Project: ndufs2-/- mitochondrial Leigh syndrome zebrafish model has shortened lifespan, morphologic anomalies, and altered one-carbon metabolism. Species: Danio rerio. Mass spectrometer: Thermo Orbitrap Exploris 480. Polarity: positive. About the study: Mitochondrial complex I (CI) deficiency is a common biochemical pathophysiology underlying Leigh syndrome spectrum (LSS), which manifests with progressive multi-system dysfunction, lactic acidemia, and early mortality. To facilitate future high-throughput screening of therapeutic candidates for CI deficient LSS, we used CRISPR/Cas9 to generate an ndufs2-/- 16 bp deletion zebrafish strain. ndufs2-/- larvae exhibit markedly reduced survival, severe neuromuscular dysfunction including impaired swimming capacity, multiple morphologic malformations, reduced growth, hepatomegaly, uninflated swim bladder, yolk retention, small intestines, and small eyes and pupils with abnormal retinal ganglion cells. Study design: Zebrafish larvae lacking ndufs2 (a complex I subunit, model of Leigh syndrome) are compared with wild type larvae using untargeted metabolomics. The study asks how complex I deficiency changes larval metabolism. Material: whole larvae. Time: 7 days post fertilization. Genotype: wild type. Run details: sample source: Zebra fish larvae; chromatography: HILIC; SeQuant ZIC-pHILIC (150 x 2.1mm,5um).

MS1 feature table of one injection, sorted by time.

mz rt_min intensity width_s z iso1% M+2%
116.107 6.01 1.0e5 20 - - -
401.075 6.01 9.2e4 11 - - -
113.071 6.01 8.0e4 14 - - -
385.127 6.01 7.0e4 10 - - -
416.288 6.01 7.0e4 16 - - -
341.063 6.04 8.0e5 11 1 10 7
133.032 6.04 6.2e5 4 - - -
234.048 6.04 3.3e5 13 - - -
363.045 6.04 3.1e5 10 - - -
175.036 6.04 2.3e5 13 - - -
326.086 6.04 1.9e5 10 - - -
356.147 6.04 1.7e5 9 - - -
590.317 6.04 1.1e5 16 2 69 -
487.325 6.04 1.1e5 16 - - -
174.036 6.04 1.1e5 11 - - -
159.092 6.04 9.9e4 13 - - -
719.375 6.04 9.7e4 23 - - -
498.108 6.04 9.5e4 7 - - -
747.421 6.04 9.2e4 20 2 89 -
211.107 6.04 9.1e4 10 - - -
135.003 6.04 8.7e4 6 - - -
407.079 6.04 8.6e4 13 - - -
120.966 6.04 8.5e4 33 - - -
133.080 6.04 8.3e4 14 - - -
215.066 6.04 8.3e4 11 - - -
170.118 6.04 8.2e4 11 - - -
162.113 6.06 4.9e5 11 - - -
219.117 6.06 4.5e5 10 - - -
146.027 6.06 2.1e5 11 - - -
584.259 6.06 1.6e5 14 - - -
146.060 6.06 1.5e5 11 - - -
194.103 6.06 1.1e5 10 - - -
170.060 6.06 1.0e5 7 - - -
152.051 6.06 9.9e4 13 - - -
635.340 6.06 8.6e4 16 - - -
374.204 6.06 7.8e4 11 - - -
204.131 6.09 7.2e5 6 - - -
204.130 6.09 2.2e5 13 - - -
204.128 6.09 2.1e5 9 - - -
204.140 6.09 1.9e5 14 - - -
160.133 6.09 1.8e5 14 - - -
175.108 6.09 1.4e5 10 - - -
321.214 6.09 1.1e5 10 - - -
430.303 6.09 1.1e5 36 - - -
249.062 6.09 1.1e5 9 - - -
211.105 6.09 9.0e4 14 - - -
205.132 6.11 8.8e5 11 1 9 -
104.053 6.11 6.1e5 10 - - -
204.138 6.11 5.9e5 7 - - -
226.117 6.11 5.0e5 11 - - -
158.129 6.11 4.9e5 13 1 8 -
204.125 6.11 4.1e5 9 - - -
206.150 6.11 3.6e5 9 - - -
102.055 6.11 2.0e5 11 - - -
232.049 6.11 1.5e5 10 - - -
511.263 6.11 1.0e5 13 - - -
632.862 6.11 9.5e4 17 - - -
131.082 6.11 8.7e4 29 - - -
222.055 6.11 8.7e4 36 - - -
331.235 6.11 7.7e4 10 - - -
856.752 6.11 6.8e4 17 - - -
446.298 6.11 6.7e4 14 - - -
245.161 6.13 1.4e6 11 1 11 -
790.378 6.13 7.6e5 13 1 47 9
242.091 6.13 2.3e5 11 - - -
195.123 6.13 1.6e5 13 - - -
173.129 6.13 9.7e4 9 - - -
936.477 6.13 8.0e4 32 - - -
98.975 6.13 7.5e4 30 - - -
213.102 6.13 7.4e4 9 - - -
736.381 6.13 7.3e4 13 - - -
216.081 6.16 4.0e5 10 - - -
236.150 6.16 3.3e5 9 - - -
149.024 6.16 1.9e5 19 - - -
265.178 6.16 1.3e5 26 - - -
812.360 6.16 1.3e5 10 - - -
194.023 6.16 1.3e5 10 - - -
947.483 6.16 1.2e5 12 - - -
714.277 6.16 1.2e5 17 - - -
254.031 6.16 1.1e5 10 - - -
286.125 6.16 1.1e5 10 - - -
222.005 6.16 1.0e5 13 - - -
778.341 6.16 8.3e4 9 - - -
186.996 6.16 8.2e4 33 - - -
705.361 6.16 8.0e4 10 - - -
809.590 6.16 6.8e4 6 - - -
160.097 6.18 5.9e5 10 - - -
104.992 6.18 4.8e5 42 - - -
166.055 6.18 2.8e5 39 - - -
247.004 6.18 2.1e5 7 - - -
144.928 6.18 1.8e5 9 - - -
160.902 6.18 1.4e5 10 - - -
206.078 6.18 1.1e5 36 - - -
203.070 6.18 9.5e4 14 - - -
182.078 6.18 8.1e4 40 - - -
262.982 6.18 7.9e4 7 - - -
142.035 6.21 6.3e5 46 - - -
166.073 6.21 2.7e5 13 - - -
160.046 6.21 2.5e5 26 - - -
184.065 6.21 1.8e5 36 - - -
298.032 6.21 1.4e5 7 - - -
180.979 6.21 1.3e5 19 - - -
128.954 6.21 1.2e5 9 - - -
186.124 6.21 8.6e4 19 - - -
143.082 6.23 2.5e5 9 - - -
282.058 6.23 1.8e5 9 - - -
234.134 6.23 1.2e5 12 - - -
184.181 6.23 1.1e5 34 - - -
206.028 6.23 1.1e5 34 - - -
157.097 6.23 9.8e4 14 - - -
200.023 6.23 8.6e4 10 - - -
320.085 6.23 7.5e4 6 - - -
686.201 6.23 7.5e4 34 - - -
218.150 6.23 7.4e4 6 - - -
260.076 6.25 1.2e6 13 1 15 -
130.086 6.25 1.7e5 23 - - -
152.082 6.28 1.4e6 4 - - -
203.139 6.28 7.3e5 14 - - -
302.060 6.28 4.8e5 11 - - -
226.119 6.28 3.7e5 10 - - -
946.479 6.28 3.1e5 14 - - -
318.034 6.28 1.4e5 10 - - -
235.104 6.28 1.3e5 21 - - -
535.312 6.28 1.1e5 6 - - -
276.050 6.30 7.4e5 13 - - -
146.165 6.30 5.9e5 29 - - -
250.051 6.30 4.4e5 24 - - -
207.124 6.30 1.5e5 23 - - -
220.083 6.30 1.5e5 10 - - -
227.139 6.30 1.5e5 17 - - -
241.107 6.30 1.2e5 14 - - -
678.221 6.30 1.2e5 11 - - -
371.119 6.30 1.2e5 13 - - -
479.138 6.30 1.2e5 6 - - -
210.113 6.30 1.2e5 7 - - -
457.156 6.30 1.1e5 9 - - -
126.055 6.30 8.4e4 42 - - -
233.132 6.33 1.2e6 9 - - -
675.158 6.33 4.3e5 16 - - -
224.129 6.33 4.1e5 11 - - -
712.124 6.33 4.1e5 21 - - -
607.321 6.33 3.8e5 13 - - -
174.059 6.33 2.7e5 6 - - -
481.154 6.33 2.7e5 11 - - -
259.029 6.33 2.6e5 23 - - -
195.123 6.33 2.3e5 24 - - -
263.095 6.33 2.3e5 10 - - -
456.109 6.33 1.7e5 19 - - -
213.124 6.33 1.7e5 9 - - -
674.658 6.33 1.5e5 10 - - -
143.036 6.33 9.4e4 39 - - -
198.078 6.35 1.0e6 9 - - -
455.093 6.35 8.2e5 16 - - -
212.092 6.35 7.4e5 11 - - -
659.185 6.35 4.9e5 14 - - -
306.081 6.35 3.0e5 13 - - -
440.122 6.35 3.0e5 11 - - -
895.216 6.35 2.9e5 10 - - -
196.083 6.35 2.2e5 14 - - -
871.226 6.35 2.0e5 9 - - -
666.670 6.35 1.8e5 13 - - -
182.032 6.35 1.6e5 70 - - -
222.076 6.35 1.3e5 10 - - -
217.094 6.35 1.3e5 9 - - -
1128.256 6.35 1.2e5 11 - - -
898.782 6.35 1.1e5 19 3 117 -
230.248 6.35 8.9e4 37 - - -
198.077 6.37 7.7e5 4 - - -
198.096 6.37 6.3e5 19 - - -
279.094 6.37 4.7e5 62 1 27 22
198.072 6.37 4.3e5 13 - - -
685.153 6.37 3.2e5 10 2 45 -
237.041 6.37 2.7e5 19 - - -
184.065 6.37 2.5e5 13 - - -
660.179 6.37 2.3e5 16 - - -
556.639 6.37 1.8e5 10 - - -
447.108 6.37 1.6e5 10 - - -
275.998 6.37 1.6e5 20 - - -
224.088 6.37 1.6e5 36 - - -
688.163 6.37 1.5e5 7 - - -
270.149 6.37 1.2e5 40 - - -
497.128 6.37 1.2e5 9 - - -
156.113 6.37 1.1e5 29 - - -
494.065 6.37 1.1e5 9 - - -
94.045 6.37 1.1e5 47 - - -
818.639 6.37 8.1e4 13 - - -
509.036 6.37 7.5e4 9 - - -
674.155 6.40 1.2e6 16 - - -
680.176 6.40 7.3e5 21 - - -
160.061 6.40 6.7e5 11 - - -
277.188 6.40 5.7e5 13 - - -
433.115 6.40 5.1e5 11 - - -
296.056 6.40 4.9e5 14 - - -
630.195 6.40 3.2e5 14 - - -
243.055 6.40 2.9e5 23 - - -
239.106 6.40 2.6e5 27 - - -
794.684 6.40 1.8e5 17 - - -
931.186 6.40 1.8e5 20 - - -
636.187 6.40 1.7e5 11 - - -
158.118 6.40 1.7e5 14 - - -
